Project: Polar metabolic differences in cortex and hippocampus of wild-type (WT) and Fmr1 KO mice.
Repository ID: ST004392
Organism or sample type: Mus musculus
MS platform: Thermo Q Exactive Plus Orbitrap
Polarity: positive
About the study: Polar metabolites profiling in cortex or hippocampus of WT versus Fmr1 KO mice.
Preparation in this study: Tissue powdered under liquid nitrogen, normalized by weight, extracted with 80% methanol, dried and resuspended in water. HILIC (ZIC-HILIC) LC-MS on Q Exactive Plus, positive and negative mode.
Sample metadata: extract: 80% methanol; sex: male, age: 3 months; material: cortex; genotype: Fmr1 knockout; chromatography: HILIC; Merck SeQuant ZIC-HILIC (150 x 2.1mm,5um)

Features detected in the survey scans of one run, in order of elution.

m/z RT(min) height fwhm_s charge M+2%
987.760 11.30 5.2e5 7 - -
932.775 11.30 3.5e5 16 - -
987.820 11.30 3.1e5 10 - -
987.467 11.30 3.1e5 10 - -
987.701 11.30 2.8e5 29 - -
932.552 11.30 2.7e5 22 3 -
991.292 11.30 2.1e5 28 - -
883.996 11.30 2.0e5 19 - -
934.331 11.30 2.0e5 15 - -
885.630 11.30 1.9e5 9 - -
930.551 11.30 1.9e5 17 - -
883.683 11.30 1.8e5 25 - -
933.107 11.30 1.8e5 25 - -
886.680 11.30 1.8e5 20 - -
990.876 11.30 1.6e5 10 - -
935.772 11.30 1.5e5 15 - -
985.229 11.30 1.4e5 19 - -
109.849 11.30 1.1e5 20 - -
103.746 11.30 1.0e5 20 - -
839.551 11.30 1.0e5 7 - -
353.003 11.30 9.9e4 10 - -
103.765 11.30 9.7e4 17 - -
109.842 11.30 9.7e4 19 - -
986.825 11.30 9.2e4 19 - -
109.829 11.30 8.8e4 12 - -
109.836 11.30 8.8e4 20 - -
840.448 11.32 5.3e5 9 - -
989.055 11.32 4.6e5 29 - -
934.884 11.32 3.3e5 9 - -
987.584 11.32 3.1e5 19 - -
883.734 11.32 2.8e5 13 - -
991.112 11.32 2.4e5 13 - -
932.607 11.32 2.3e5 31 3 -
886.787 11.32 1.8e5 10 - -
989.232 11.32 1.5e5 13 - -
883.573 11.32 1.5e5 13 - -
936.219 11.32 1.4e5 31 - -
985.355 11.32 1.3e5 13 - -
987.996 11.32 1.3e5 31 - -
109.862 11.32 1.1e5 16 - -
233.149 11.32 1.1e5 16 - -
103.753 11.32 1.1e5 17 - -
931.888 11.32 1.1e5 12 - -
103.759 11.32 1.1e5 20 - -
130.086 11.35 3.3e5 20 - -
884.999 11.35 2.8e5 16 - -
931.221 11.35 2.5e5 12 - -
883.839 11.35 2.1e5 31 - -
486.063 11.35 1.4e5 15 - -
606.084 11.37 3.5e5 17 - -
800.668 11.37 2.4e5 19 - -
800.571 11.37 2.2e5 16 - -
109.869 11.37 7.8e4 15 - -
934.275 11.40 2.7e5 9 - -
934.940 11.40 2.1e5 25 - -
990.054 11.40 1.9e5 29 1 -
935.218 11.40 1.7e5 13 - -
527.034 11.40 1.5e5 13 - -
991.231 11.40 1.1e5 9 - -
840.549 11.42 4.5e5 23 - -
840.499 11.42 4.1e5 26 - -
840.349 11.42 3.8e5 20 - -
988.290 11.42 3.0e5 26 1 -
985.818 11.42 1.8e5 9 - -
932.053 11.42 1.0e5 17 - -
884.419 11.45 4.3e5 19 - -
986.293 11.45 1.5e5 12 - -
986.054 11.45 1.3e5 22 - -
989.174 11.47 3.0e5 13 - -
218.150 11.47 2.9e5 19 - -
191.139 11.47 2.5e5 17 - -
934.773 11.47 2.1e5 13 - -
693.781 11.49 5.0e5 12 - -
765.206 11.49 2.7e5 28 - -
765.136 11.49 2.3e5 12 - -
853.651 11.49 1.7e5 7 - -
652.881 11.49 1.4e5 23 - -
821.924 11.52 5.5e5 6 - -
693.844 11.52 3.6e5 10 - -
765.481 11.52 2.3e5 17 - -
988.174 11.52 1.6e5 25 - -
934.719 11.52 1.3e5 32 - -
716.064 11.54 4.8e5 25 - -
792.532 11.54 4.5e5 13 - -
765.273 11.54 4.0e5 19 - -
792.676 11.54 3.9e5 12 - -
672.636 11.54 3.3e5 20 - -
792.496 11.54 3.3e5 10 - -
792.569 11.54 2.9e5 9 - -
853.459 11.54 2.9e5 10 - -
693.812 11.54 2.8e5 7 - -
822.182 11.54 2.6e5 10 - -
821.997 11.54 2.6e5 22 - -
115.087 11.54 2.3e5 25 - -
989.877 11.54 2.1e5 36 - -
964.734 11.54 2.0e5 19 - -
765.377 11.57 4.9e5 13 - -
716.032 11.57 4.7e5 15 - -
693.749 11.57 4.6e5 10 - -
693.655 11.57 4.1e5 9 - -
792.605 11.57 3.8e5 12 - -
739.999 11.57 3.7e5 12 - -
765.446 11.57 3.1e5 15 - -
716.193 11.57 3.1e5 10 - -
792.785 11.57 3.0e5 6 - -
718.646 11.57 2.9e5 6 - -
821.960 11.57 2.6e5 10 - -
634.344 11.57 2.6e5 7 - -
853.689 11.57 2.1e5 10 - -
634.399 11.57 2.0e5 7 - -
693.936 11.57 1.7e5 10 - -
935.165 11.57 1.6e5 15 - -
765.308 11.59 5.6e5 15 - -
693.718 11.59 5.6e5 9 - -
739.899 11.59 5.3e5 7 - -
792.641 11.59 5.0e5 12 - -
765.342 11.59 4.9e5 9 - -
739.966 11.59 4.8e5 13 - -
716.161 11.59 4.5e5 12 - -
739.832 11.59 4.4e5 17 - -
672.545 11.59 4.3e5 9 - -
887.677 11.59 4.3e5 9 - -
715.901 11.59 3.8e5 12 - -
652.971 11.59 3.4e5 6 - -
693.531 11.59 3.3e5 12 - -
740.033 11.59 3.1e5 20 - -
696.154 11.59 3.1e5 7 - -
739.765 11.59 2.8e5 23 - -
765.619 11.59 2.6e5 6 - -
765.171 11.59 2.6e5 9 - -
672.575 11.59 2.0e5 13 - -
885.682 11.59 1.3e5 25 - -
715.093 11.59 1.2e5 13 - -
792.713 11.62 3.8e5 15 - -
715.934 11.62 3.7e5 13 - -
742.432 11.62 3.4e5 12 - -
672.728 11.62 3.2e5 16 - -
675.058 11.62 2.4e5 7 - -
821.850 11.62 2.3e5 9 - -
792.427 11.62 2.1e5 9 - -
717.419 11.62 1.7e5 12 - -
693.624 11.64 3.5e5 17 - -
739.732 11.64 3.5e5 12 - -
718.579 11.64 2.9e5 10 - -
659.748 11.64 2.1e5 19 - -
795.422 11.64 1.7e5 7 - -
716.256 11.66 3.2e5 13 - -
715.869 11.66 2.8e5 17 - -
887.715 11.66 2.6e5 15 - -
853.535 11.66 2.6e5 17 - -
715.835 11.66 2.6e5 13 - -
718.611 11.66 2.1e5 19 - -
424.102 11.66 2.1e5 17 - -
418.980 11.66 1.2e5 12 - -
739.664 11.69 3.3e5 9 - -
362.985 11.71 5.8e5 22 - -
693.092 11.71 1.4e5 6 - -
358.030 11.71 1.3e5 15 - -
742.333 11.71 1.3e5 13 - -
148.060 11.71 1.2e5 41 - -
322.993 11.74 3.2e5 20 - -
406.145 11.74 3.0e5 15 - -
696.249 11.74 1.9e5 12 - -
932.828 11.76 2.0e5 13 - -
340.019 11.79 2.1e5 16 - -
932.718 11.79 1.6e5 10 - -
795.640 11.79 1.5e5 13 - -
932.772 11.81 1.8e5 20 - -
840.449 11.81 1.7e5 13 - -
659.671 11.81 1.3e5 13 - -
987.522 11.83 2.1e5 12 - -
934.995 11.83 1.8e5 13 - -
716.160 11.83 1.7e5 6 - -
990.054 11.83 1.3e5 19 - -
810.120 11.83 1.3e5 13 - -
840.549 11.88 1.7e5 16 - -
840.598 11.88 1.3e5 7 - -
205.118 11.88 8.4e4 7 - -
774.528 11.91 9.9e4 12 - -
101.060 11.91 9.1e4 19 - -
714.895 11.93 2.3e5 25 - -
189.135 11.93 1.2e5 20 - -
714.975 11.96 1.4e5 13 - -
659.749 11.96 1.2e5 9 - -
98.097 11.96 1.2e5 42 - -
90.055 11.96 1.1e5 48 - -
116.107 11.96 8.3e4 26 - -
405.009 12.00 1.3e5 13 - -
672.787 12.00 1.0e5 10 - -
250.038 12.00 9.3e4 15 - -
523.998 12.03 3.3e5 19 - -
269.211 12.05 7.0e4 10 - -
141.139 12.15 1.4e5 63 - -
279.093 12.15 1.2e5 41 - -
330.073 12.20 1.7e5 138 - -
840.549 12.20 1.4e5 17 - -
325.160 12.27 2.2e5 17 - -
934.217 12.27 2.1e5 13 - -
128.954 12.27 1.4e5 36 - -
164.930 12.30 9.7e4 28 - -
714.893 12.32 1.4e5 7 - -
650.976 12.32 1.2e5 12 - -
142.948 12.34 1.7e5 48 - -
714.726 12.34 1.6e5 45 - -
137.060 12.34 1.5e5 90 - -
220.925 12.34 9.2e4 26 - -
714.809 12.37 2.8e5 16 - -
157.170 12.37 2.6e5 73 - -
190.107 12.39 1.0e5 36 - -
152.057 12.39 8.4e4 9 - -
154.086 12.39 7.3e4 10 - -
840.650 12.42 1.6e5 28 - -
659.671 12.42 1.5e5 7 - -
840.448 12.46 2.7e5 15 - -
133.080 12.46 1.1e5 51 - -
659.824 12.46 1.1e5 7 - -
714.559 12.51 2.4e5 22 - -
101.060 12.51 7.9e4 17 - -
933.553 12.54 4.2e5 23 - -
932.885 12.54 1.2e5 9 - -
210.109 12.54 1.1e5 22 - -
218.186 12.56 4.6e5 38 - -
232.165 12.56 4.1e5 20 - -
130.081 12.56 1.2e5 12 - -
148.110 12.59 1.7e5 20 - -
366.040 12.59 1.4e5 15 - -
304.066 12.61 2.7e5 17 - -
367.134 12.61 2.3e5 17 - -
276.071 12.61 1.1e5 12 - -
358.200 12.63 4.4e5 20 - -
989.055 12.63 2.5e5 17 - -
147.119 12.66 1.4e5 12 - -
360.032 12.66 1.4e5 13 - -
112.076 12.66 1.2e5 22 - -
987.822 12.68 2.0e5 12 - -
147.108 12.68 1.3e5 10 - -
933.607 12.71 4.4e5 15 - -
90.055 12.71 1.1e5 10 - -
94.066 12.71 9.1e4 16 - -
190.107 12.71 8.5e4 19 - -
191.077 12.73 4.2e5 28 - -
884.471 12.73 2.4e5 20 - -
255.097 12.73 1.6e5 42 - -
840.549 12.73 1.4e5 7 - -
205.086 12.76 8.9e4 10 - -
250.051 12.78 1.7e5 55 - -
988.291 12.78 1.5e5 16 - -
271.143 12.80 1.0e5 7 - -
110.072 12.83 1.5e5 84 - -
709.639 12.85 2.0e5 19 - -
100.076 12.92 1.1e5 71 - -
138.074 12.97 1.8e5 35 - -
667.956 13.00 2.5e5 13 - -
884.893 13.00 2.1e5 20 - -
932.714 13.00 1.2e5 9 - -
175.110 13.02 2.3e5 15 - -
757.147 13.02 2.0e5 13 - -
756.948 13.02 1.7e5 12 - -
668.072 13.02 1.3e5 15 - -
269.211 13.05 9.6e4 28 - -
714.644 13.07 2.2e5 15 - -
709.889 13.07 1.9e5 30 - -
709.764 13.07 1.8e5 29 - -
988.701 13.12 4.9e5 38 - -
175.129 13.14 2.3e5 23 - -
933.885 13.17 5.0e5 25 - -
709.701 13.17 1.6e5 12 - -
699.948 13.17 1.6e5 17 - -
714.807 13.17 1.5e5 22 - -
932.772 13.17 1.4e5 15 - -
219.109 13.19 4.6e5 20 - -
175.127 13.19 3.2e5 28 - -
668.015 13.19 2.2e5 4 - -
219.083 13.19 1.8e5 20 - -
757.016 13.19 1.6e5 16 - -
988.643 13.22 5.4e5 23 - -
933.664 13.22 4.9e5 26 - -
884.470 13.22 2.4e5 17 - -
933.443 13.22 1.8e5 39 - -
114.103 13.22 8.9e4 15 - -
714.894 13.22 8.4e4 10 - -
116.071 13.24 5.9e5 36 - -
386.206 13.24 3.0e5 22 - -
988.407 13.24 2.6e5 22 - -
738.006 13.24 2.2e5 16 - -
738.138 13.24 1.9e5 17 - -
757.148 13.24 1.7e5 9 - -
157.108 13.24 1.5e5 23 - -
212.091 13.24 1.1e5 7 - -
179.090 13.24 1.1e5 13 - -
197.101 13.26 4.7e5 22 - -
709.828 13.26 1.9e5 16 - -
989.056 13.29 1.8e5 6 - -
122.076 13.29 1.0e5 28 - -
115.087 13.29 7.4e4 6 - -
175.125 13.31 3.0e5 30 - -
260.171 13.31 1.3e5 29 - -
840.548 13.34 1.8e5 10 - -
668.249 13.34 1.7e5 7 - -
756.880 13.34 1.4e5 12 - -
112.087 13.34 1.2e5 51 - -
184.073 13.34 9.4e4 112 - -
884.629 13.36 3.9e5 26 - -
988.349 13.36 2.5e5 29 - -
175.143 13.36 1.1e5 16 - -
933.551 13.38 3.2e5 20 - -
934.109 13.38 2.8e5 12 - -
668.190 13.38 1.7e5 20 - -
199.169 13.38 7.6e4 12 - -
659.824 13.38 7.5e4 13 - -
89.071 13.41 6.4e4 20 - -
987.471 13.43 6.7e4 13 - -
737.871 13.46 1.8e5 22 - -
884.576 13.48 2.5e5 23 - -
160.076 13.51 3.4e5 79 - -
142.948 13.51 1.6e5 185 - -
738.073 13.51 1.2e5 9 - -
184.181 13.51 9.1e4 52 - -
840.498 13.51 7.9e4 20 - -
166.086 13.55 6.5e4 10 - -
115.087 13.60 7.6e4 69 - -
884.946 13.63 1.8e5 4 - -
738.205 13.63 1.7e5 15 - -
373.321 13.63 6.6e4 20 - -
933.997 13.65 4.5e5 7 - -
154.086 13.68 5.7e4 13 - -
709.765 13.70 9.4e4 12 - -
884.521 13.72 1.7e5 10 - -
330.073 13.72 1.0e5 120 - -
159.100 13.72 7.1e4 12 - -
203.007 13.72 5.9e4 18 - -
146.980 13.75 3.5e5 6 - -
86.097 13.75 3.2e5 9 - -
94.066 13.75 1.2e5 22 - -
934.166 13.75 8.9e4 20 - -
737.938 13.77 1.1e5 25 - -
988.997 13.77 1.0e5 9 - -
147.169 13.77 6.8e4 29 - -
279.101 13.80 5.9e4 58 - -
111.056 13.85 6.9e4 23 - -
709.826 13.87 1.2e5 19 - -
133.101 13.87 6.7e4 32 - -
178.035 13.87 5.3e4 7 - -
668.015 13.97 7.8e4 16 - -
193.134 13.97 6.3e4 25 - -
152.071 13.97 6.0e4 19 - -
428.275 13.99 5.4e4 19 - -
761.446 14.04 4.2e5 13 - -
762.198 14.04 1.3e5 10 - -
761.071 14.04 1.3e5 19 - -
761.572 14.06 2.7e5 20 - -
811.876 14.06 2.3e5 23 - -
869.721 14.06 2.1e5 6 - -
811.742 14.06 1.6e5 15 3 -
166.086 14.06 6.1e4 12 - -
109.102 14.06 5.9e4 16 - -
811.809 14.09 2.7e5 12 - -
810.942 14.09 1.2e5 13 - -
870.223 14.09 9.4e4 12 - -
761.197 14.11 4.1e5 12 - -
761.134 14.11 4.0e5 9 - -
812.009 14.11 3.8e5 13 1 -
761.384 14.11 3.5e5 18 1 -
811.942 14.11 3.4e5 16 - -
716.715 14.11 2.5e5 7 - -
716.538 14.11 2.4e5 13 - -
716.597 14.11 2.1e5 16 - -
869.794 14.11 2.0e5 9 - -
813.278 14.11 1.7e5 13 - -
811.675 14.11 1.3e5 7 - -
212.091 14.11 9.9e4 9 - -
988.293 14.11 9.0e4 7 - -
810.876 14.11 8.9e4 10 - -
761.322 14.14 4.9e5 18 - -
716.479 14.14 2.6e5 9 - -
761.509 14.14 2.4e5 19 - -
716.774 14.14 1.9e5 10 - -
716.656 14.14 1.8e5 16 - -
762.448 14.14 1.4e5 10 - -
676.898 14.14 6.9e4 16 - -
812.142 14.16 3.4e5 13 1 -
813.409 14.16 1.6e5 16 - -
812.272 14.16 1.4e5 9 - -
870.080 14.16 1.3e5 16 - -
813.210 14.16 1.3e5 20 - -
869.937 14.16 1.2e5 16 - -
716.363 14.16 1.2e5 13 - -
761.259 14.19 3.4e5 25 1 -
716.420 14.19 1.7e5 12 - -
869.867 14.19 1.5e5 18 - -
761.697 14.19 1.2e5 15 - -
72.045 14.19 5.5e4 12 - -
115.095 14.19 5.3e4 26 - -
762.511 14.21 1.1e5 20 - -
156.102 14.21 5.1e4 9 - -
812.208 14.24 2.3e5 25 - -
125.038 14.24 4.6e4 12 - -
934.110 14.26 1.1e5 6 - -
184.181 14.26 6.6e4 96 - -
812.342 14.28 1.2e5 22 1 -
